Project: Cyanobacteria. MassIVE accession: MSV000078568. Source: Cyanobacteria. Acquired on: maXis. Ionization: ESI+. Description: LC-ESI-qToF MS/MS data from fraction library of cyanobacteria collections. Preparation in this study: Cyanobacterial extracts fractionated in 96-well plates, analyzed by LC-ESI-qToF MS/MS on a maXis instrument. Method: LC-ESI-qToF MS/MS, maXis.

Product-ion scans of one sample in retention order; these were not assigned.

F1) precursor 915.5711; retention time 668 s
226.9510 14
430.9205 11
441.8613 6
455.3197 10
469.3308 100
470.3363 37
471.2834 7
480.5570 6
481.5496 9
482.5378 8
485.3060 16
494.5647 10
497.2790 7
498.9014 7
591.2634 9
592.2705 7
607.2515 10
912.5760 6

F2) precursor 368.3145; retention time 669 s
101.0680 8
158.9639 8
181.0815 9
252.8687 13
263.3279 9
268.3120 8
282.3142 100
283.3158 26
284.3249 8
298.3146 8
301.2218 8
308.3269 12
326.3419 54
327.3488 18
327.3797 9
352.3719 7
366.1511 14
366.3872 10

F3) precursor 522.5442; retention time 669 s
232.1312 11
252.8763 19
268.2947 12
270.3094 31
271.3147 14
310.2701 10
320.8580 15
335.2353 14
382.1047 11
385.1699 11
441.3205 10
453.4202 12
455.3128 100
456.3157 27
457.3109 12
458.3059 11
519.3515 10
520.5809 19

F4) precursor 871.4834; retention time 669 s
95.0877 11
158.9639 13
226.9523 45
430.9162 15
438.5027 72
439.5137 21
441.2951 58
455.3108 47
456.3121 13
533.2560 22
534.2488 13
566.8849 23
592.2691 24
593.2764 100
594.2762 26
596.2744 16
601.0480 12
634.8760 12

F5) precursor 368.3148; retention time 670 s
105.0469 5
106.9522 5
178.0602 4
189.8031 5
202.2010 5
252.8769 6
282.3152 100
283.3182 20
301.1746 6
308.3280 13
309.3336 5
312.3247 5
313.3231 5
326.3426 56
326.3843 8
327.3432 40
328.3449 5
359.6624 5

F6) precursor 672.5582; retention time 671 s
120.9125 14
132.9890 12
158.9609 10
226.9531 23
283.2603 11
336.9421 11
430.9065 26
460.8093 12
465.2194 12
469.3289 14
640.4388 13
640.9287 16
641.4532 10
669.4656 92
669.9630 100
670.4667 91
670.6246 22
670.9633 24

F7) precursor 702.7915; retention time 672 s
102.9914 9
158.9628 62
226.9524 100
294.9352 12
341.9580 10
362.9291 29
430.9147 72
434.8935 9
469.3287 16
498.9016 26
566.8817 24
568.9390 10
664.9895 9
669.4575 21
698.5187 9
698.9920 23
699.4853 11
701.0137 9

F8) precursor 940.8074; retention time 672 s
158.9653 6
226.9539 24
362.9319 8
469.3390 5
494.5652 100
495.5688 29
496.5730 12
497.5820 5
539.2296 4
566.8920 5
634.8768 8

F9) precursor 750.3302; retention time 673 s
693.1404 7
709.1662 100
710.1688 55
711.1653 69
712.1699 25
713.1639 5

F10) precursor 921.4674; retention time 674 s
226.8824 35
469.1881 33
470.1918 41
471.1905 33
477.1158 23
480.4069 20
494.4142 31
506.1123 22
518.0774 18
536.0685 21
563.0959 17
578.1105 28
579.1187 24
604.0829 18
605.0841 17
622.0883 20
651.0875 26
919.2836 100

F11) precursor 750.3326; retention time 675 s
708.9551 100
709.9558 40
710.9512 46
711.9529 22

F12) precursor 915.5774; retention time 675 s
469.0475 100
470.0496 35
471.0499 6
490.9442 5
562.9266 5
577.9402 6
621.9043 4

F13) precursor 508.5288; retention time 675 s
469.0464 100
470.0509 27
506.2682 6

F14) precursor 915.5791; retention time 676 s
469.1896 100
470.1919 38
471.1975 8
563.1022 4
578.1127 6
622.0959 4

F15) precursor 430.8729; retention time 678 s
71.9032 7
90.9527 7
146.0784 5
151.0689 6
153.0069 5
158.9171 16
170.9525 6
226.8402 6
226.8839 100
227.8869 9
228.9938 5
293.0831 5
294.8412 13
320.7668 6
388.0653 8
428.1961 5
429.0297 5
429.2523 5

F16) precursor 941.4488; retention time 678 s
158.9163 6
226.8841 27
294.8500 9
362.8188 9
430.7764 6
494.4178 100
495.4196 35
496.4232 14
498.7489 4
499.0585 5
557.0818 4
559.0582 5
585.0867 4
634.6885 6
659.0922 7
770.6288 6
865.2595 5
923.2640 5

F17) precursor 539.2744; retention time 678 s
128.9143 12
162.0073 11
190.8482 13
226.8815 16
249.1757 11
280.1800 11
284.2398 22
336.8287 11
393.2796 13
399.0507 29
469.1889 100
470.1404 12
470.1888 28
482.3971 10
494.3920 10
536.4208 35
536.4487 24
537.4521 22

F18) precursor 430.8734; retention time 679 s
158.8694 28
181.9138 5
190.9880 6
202.7596 5
226.8148 100
226.8550 7
228.8217 13
260.9930 6
294.7645 6
298.9759 6
320.6670 8
362.7066 9
364.8749 6
364.9129 6
397.0466 6
417.9701 8
428.9855 6
429.0569 11

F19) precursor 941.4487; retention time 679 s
226.8148 15
294.7599 4
362.7128 6
430.6656 7
494.2677 100
495.2697 26
496.2727 14
498.9142 5
538.9035 6
557.8834 7
567.8952 7
584.8951 4
585.9035 6
612.8600 6
626.8967 5
924.9816 4

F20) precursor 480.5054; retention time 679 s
226.1196 85
228.1272 58
242.1355 54
243.1394 65
253.7997 68
254.1329 52
256.1120 100
258.1215 57
268.1402 74
284.1240 93
303.3462 52
307.0054 55
342.9187 61
366.1870 55
438.1350 64
441.0326 59
462.2240 55
477.1789 59

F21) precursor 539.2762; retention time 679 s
226.8160 7
255.1325 6
284.1609 6
306.0059 6
336.7239 11
364.7306 8
370.9453 7
405.6824 6
440.9960 6
469.0466 100
470.0472 41
492.2538 8
493.2481 8
494.2539 9
536.2507 27
536.2863 17
537.2620 10
539.2704 11

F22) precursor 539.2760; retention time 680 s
158.8666 14
226.8145 7
243.0369 8
337.6530 8
370.9337 10
398.9296 10
441.0300 8
469.0450 100
470.0487 46
494.2671 7
506.9962 8
536.1500 13
536.2543 34
536.2846 22
537.1590 7
537.2099 8
537.2538 12
537.2883 15

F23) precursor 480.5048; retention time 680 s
184.7823 96
207.0219 91
226.1215 81
239.0468 92
256.1100 81
270.1602 100
286.3244 74
391.0642 96
408.9864 98
413.0111 75
419.2683 68
434.1509 75
462.2238 68
465.2052 72
478.3222 83
478.9402 74

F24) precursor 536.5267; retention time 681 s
73.0922 18
114.0211 20
158.8691 19
240.1214 19
265.8032 18
310.1256 19
336.7219 19
370.9605 20
455.0584 21
469.0443 100
470.0509 41
471.0585 28
480.9622 19
492.2592 27
496.2237 23
499.0104 19
520.0458 23
533.5645 25

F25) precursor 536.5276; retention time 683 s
134.9934 26
257.1156 24
282.1422 24
322.0539 33
326.7725 25
354.0172 26
376.9496 26
399.9370 32
402.7146 32
437.2315 28
458.4422 26
469.0452 100
470.0515 52
489.5137 33
489.5461 29
493.2482 39
533.0082 25
534.3042 27

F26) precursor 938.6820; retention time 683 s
226.8139 27
362.7108 13
430.6515 19
494.2657 100
495.2664 34
498.6090 8
525.9152 9
584.8862 8
625.8755 11
634.4861 8
642.8668 13
702.4363 12
770.3841 12
922.9745 12
923.9742 12
924.0758 7
935.9761 8
937.0097 8

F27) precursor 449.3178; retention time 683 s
59.0665 52
148.9323 100
156.9445 35
178.8735 50
196.9806 34
214.1228 28
225.0252 29
226.8147 50
235.8775 34
242.1402 45
242.7796 69
249.2538 36
290.0052 35
328.8438 31
336.9737 51
365.9398 41
383.9729 40
447.0278 40

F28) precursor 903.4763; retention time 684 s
158.8689 25
226.8144 100
227.8126 17
362.7065 30
430.6527 18
455.0369 22
457.0426 16
469.0432 29
498.5981 28
519.9302 18
520.9387 15
574.9305 15
619.9302 15
634.4939 16
702.4355 24
770.3801 31
838.3284 14
901.0962 17

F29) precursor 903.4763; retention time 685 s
158.8705 18
226.8166 100
294.7712 16
362.7108 43
430.6528 48
455.0559 26
469.0455 32
470.0509 17
566.5561 14
574.9143 17
605.9164 21
634.4985 40
648.4738 14
702.4380 41
770.3911 25
771.3913 13
838.3378 13
901.0250 12

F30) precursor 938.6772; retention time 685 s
226.8171 19
362.7221 10
430.6646 7
494.2165 15
494.2699 100
495.2706 25
496.2744 10
498.6019 10
498.9005 9
537.9077 19
550.0692 7
556.8839 16
557.8889 16
584.8934 8
634.4954 11
702.4396 20
922.9835 7
936.3729 7

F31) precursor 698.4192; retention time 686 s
158.8687 18
169.0678 9
226.8158 100
264.9946 10
294.7668 13
311.1104 12
362.7077 33
430.6560 66
431.6587 15
498.6047 22
566.5470 49
567.5428 11
590.5274 9
598.1362 10
634.4857 14
695.5947 23
696.0912 14
696.2137 10

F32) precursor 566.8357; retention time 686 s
156.9104 7
158.8682 37
226.8156 52
254.1277 8
282.1492 13
294.7610 31
325.1548 8
344.9607 7
362.7090 100
363.7090 13
364.7173 9
430.6573 30
464.2361 9
469.0463 17
470.0471 8
525.0964 9
563.0262 8
564.9631 8

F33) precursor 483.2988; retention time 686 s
239.1097 7
254.1372 7
258.0526 9
327.1342 6
387.9807 6
392.9727 8
421.0812 6
441.0340 6
442.0266 9
464.7661 9
478.6818 7
479.8228 7
480.2610 100
480.9789 21
481.1265 8
481.2164 18
481.2683 62
481.6684 8

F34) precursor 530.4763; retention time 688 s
158.9171 36
177.0858 22
200.0514 23
216.8635 33
226.8827 100
262.9372 23
294.8570 21
344.8276 21
352.2486 33
362.8054 40
395.8802 20
398.2434 21
465.0941 25
496.1182 23
504.2653 31
524.6976 22
528.1622 25
528.3885 38

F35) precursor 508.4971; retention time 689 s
184.8385 16
256.1886 80
256.2249 16
257.1891 26
284.2077 30
310.9633 16
327.1203 17
371.0468 43
372.0571 15
413.1327 16
438.2348 17
441.1230 16
469.1850 100
470.1936 50
470.4420 22
505.3891 22
506.3701 19
506.4036 27

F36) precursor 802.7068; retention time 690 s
158.9169 11
216.8544 17
220.8660 8
226.8829 100
294.8566 11
352.9620 9
360.2199 8
362.8163 30
430.7846 23
498.7514 49
523.1213 8
571.4442 9
634.6756 14
663.6299 8
668.5387 8
691.8823 8
736.3176 10
800.2277 10

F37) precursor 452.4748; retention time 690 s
158.9224 90
186.9832 95
226.1873 74
228.2085 81
249.9739 67
255.2164 74
256.2281 79
297.7814 83
301.1174 72
362.8225 72
384.0817 93
385.1234 71
413.1345 78
426.9879 88
438.1349 81
449.1725 65
450.0988 81
450.1893 100

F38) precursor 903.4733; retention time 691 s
158.9196 13
226.8835 100
294.8535 9
362.8191 14
394.2268 7
430.7827 32
487.1057 7
498.7508 9
531.0897 7
566.7147 17
575.0865 11
606.1006 10
634.6753 9
635.0939 7
662.0930 8
702.6539 11
770.6188 15
900.5059 7

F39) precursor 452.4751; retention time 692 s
115.0767 24
187.0372 100
188.0406 32
205.0484 24
226.9529 64
233.0589 23
248.9123 32
256.2616 25
258.8834 29
315.1953 24
362.9407 25
381.3188 25
382.9750 29
383.2958 30
385.1781 27
400.2167 25
414.2705 26
450.7404 25

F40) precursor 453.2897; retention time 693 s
166.0428 16
187.0379 100
188.0355 23
200.8817 24
230.2520 22
252.8810 26
294.3221 16
371.1489 19
387.2556 15
413.2800 13
436.4758 17
451.2357 19
451.3212 18

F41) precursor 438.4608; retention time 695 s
106.8925 51
124.9697 46
160.1022 64
184.8899 41
214.2155 37
242.2431 38
242.2865 46
269.8675 60
301.1718 58
321.8581 41
371.1631 100
373.1566 40
431.9811 49
436.4850 54

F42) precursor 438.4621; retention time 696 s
212.2192 17
226.9453 21
228.2390 25
242.2798 19
301.1780 15
321.8718 18
321.9539 18
327.1733 19
358.1575 17
363.0773 17
365.9189 19
367.2141 15
369.0582 17
371.1623 100
371.8156 23
372.1645 43
406.2142 18
435.2288 19

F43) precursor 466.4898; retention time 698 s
158.9664 32
226.9560 45
242.1844 38
242.2494 31
242.2831 59
251.2068 33
255.0183 31
263.1694 34
265.9658 38
341.2034 41
347.8959 31
428.1643 31
430.9162 29
451.5277 30
463.3094 41
464.2199 29
464.4815 33
464.5210 100

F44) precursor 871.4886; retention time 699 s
158.9628 14
160.9947 8
226.9526 67
362.9288 15
430.9130 18
498.9077 28
533.2618 17
533.3221 8
534.2605 35
566.8967 13
591.2911 10
592.0656 8
592.2679 50
593.1360 8
593.2745 100
594.2794 27
634.8817 11
869.6136 16

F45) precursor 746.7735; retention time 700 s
103.9586 6
122.0969 6
155.9649 5
200.9540 10
226.9537 11
301.1960 6
388.2155 6
540.6567 5
540.8989 9
653.3297 10
661.6923 5
693.3519 12
694.3594 5
706.5226 5
709.3840 100
710.3868 49
711.3829 24
745.2355 5

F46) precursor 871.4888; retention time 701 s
158.9661 11
226.9518 58
294.9363 13
311.0362 7
362.9277 17
430.9186 13
467.1803 7
533.2530 29
534.2624 15
566.8934 17
592.2675 48
593.2714 100
594.2806 56
595.2763 8
702.8800 11
867.6215 7
869.0170 8
869.6747 10

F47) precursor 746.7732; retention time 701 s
184.8808 5
197.0831 5
226.9513 21
235.1392 6
239.1549 6
249.9173 7
268.9648 6
336.9257 6
379.3960 5
381.3830 6
479.2088 5
579.3530 6
706.5194 6
709.3788 100
710.3825 52
711.3784 10
743.5825 6
744.8230 9

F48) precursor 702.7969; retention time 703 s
158.9653 52
226.9527 76
265.1510 8
289.0335 8
294.9462 15
362.9280 42
383.3213 8
401.2372 10
430.9177 100
431.9245 9
432.9261 8
498.9052 24
499.8965 9
566.8898 20
634.8781 12
697.4686 10
698.9809 21
699.4879 16

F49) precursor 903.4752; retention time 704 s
158.9647 21
206.0867 6
226.9520 100
284.2975 12
294.9371 17
362.9207 22
430.9111 12
441.2949 6
460.2297 7
498.9014 11
519.2418 17
566.8845 10
634.8757 19
702.8675 16
770.8619 11
826.6285 8
838.8326 6
885.6014 7

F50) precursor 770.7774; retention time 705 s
90.9784 9
125.1008 10
158.9639 38
160.9710 11
168.9551 10
226.9523 100
227.9521 15
252.8710 10
265.9067 10
362.9296 37
430.9171 38
473.0751 12
498.9069 58
565.2803 10
566.8928 35
634.8739 35
643.1556 11
727.4705 19

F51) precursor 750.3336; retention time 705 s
158.9734 6
163.1374 6
226.9516 15
267.0501 6
322.1895 6
447.9050 13
494.5653 9
683.5402 6
705.4692 6
709.3776 100
710.3809 43
711.3773 66
712.3874 19
713.3839 13
720.6656 7
746.8510 18
747.7358 7
747.8504 23

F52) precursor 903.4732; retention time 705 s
226.9531 100
228.9550 10
362.9267 15
396.4235 9
430.9139 13
498.9066 11
505.2097 8
519.2406 8
520.2488 11
566.8923 14
606.2842 10
607.2669 9
634.8777 15
702.8592 19
703.8867 13
770.8597 20
825.5495 11
901.5897 8

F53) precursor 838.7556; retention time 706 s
158.9622 9
226.9519 100
228.9580 9
362.9259 36
363.9282 7
430.9151 39
498.9052 21
566.8898 44
567.9012 13
568.8931 7
634.8754 23
635.8829 10
636.8884 8
700.0571 7
702.8616 37
703.8710 9
770.8531 13
836.5649 7

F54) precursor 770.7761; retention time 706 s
158.9635 16
171.9164 5
226.9531 100
277.1824 5
286.0005 5
362.9267 28
430.9147 28
440.1784 6
494.9399 6
498.9006 24
499.9050 6
566.8877 28
567.9232 6
633.5082 7
634.8749 10
702.8657 12
727.4791 12
767.5480 6

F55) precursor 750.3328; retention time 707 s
158.9617 10
226.9514 19
327.2272 7
362.9281 12
430.9097 7
494.5593 9
524.8341 8
528.6702 7
579.3439 10
706.5089 10
707.5074 8
709.3788 100
710.3843 47
711.3810 53
712.3756 19
713.3887 7
746.8461 17
747.8528 33

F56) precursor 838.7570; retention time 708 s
136.1138 7
158.9643 18
226.9518 100
227.9580 12
323.9995 9
362.9271 11
365.1695 7
430.9156 28
498.9064 23
566.8936 26
567.9010 12
634.8768 22
702.8617 31
703.8531 9
704.8620 10
770.8557 21
771.8389 8
776.4640 8

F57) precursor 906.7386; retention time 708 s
158.9655 14
226.9512 100
294.9395 16
362.9271 39
430.9123 34
566.8892 27
592.2603 16
593.2710 14
634.8784 34
702.8607 22
770.8554 35
825.5222 20
826.5331 20
885.5596 29
886.5529 41
888.5740 14
903.5627 58
904.5680 32

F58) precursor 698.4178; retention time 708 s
158.9641 27
205.0457 9
216.9206 9
226.9531 100
294.9443 8
311.2880 14
362.9307 22
430.9167 62
431.9060 12
490.8759 9
498.9040 31
566.8876 17
626.3969 9
634.4284 10
634.8655 15
658.9865 9
695.5214 9
696.7762 9

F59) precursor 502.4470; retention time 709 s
129.9857 39
132.9884 37
158.9685 49
200.9599 42
216.9142 48
226.9528 100
227.9530 44
228.9546 45
270.2425 40
295.9413 39
363.9258 42
388.8398 38
423.3054 35
438.2468 40
459.3467 38
486.5024 37
493.7357 41
500.5126 70

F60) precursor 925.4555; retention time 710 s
158.9648 36
194.1972 21
226.9490 100
228.9787 27
362.9194 31
430.9124 38
444.3706 22
466.5363 29
522.6064 31
650.9441 36
651.8735 24
719.8761 29
761.5692 37
770.8851 28
779.8813 22
921.5624 53
922.0139 54
923.7751 23
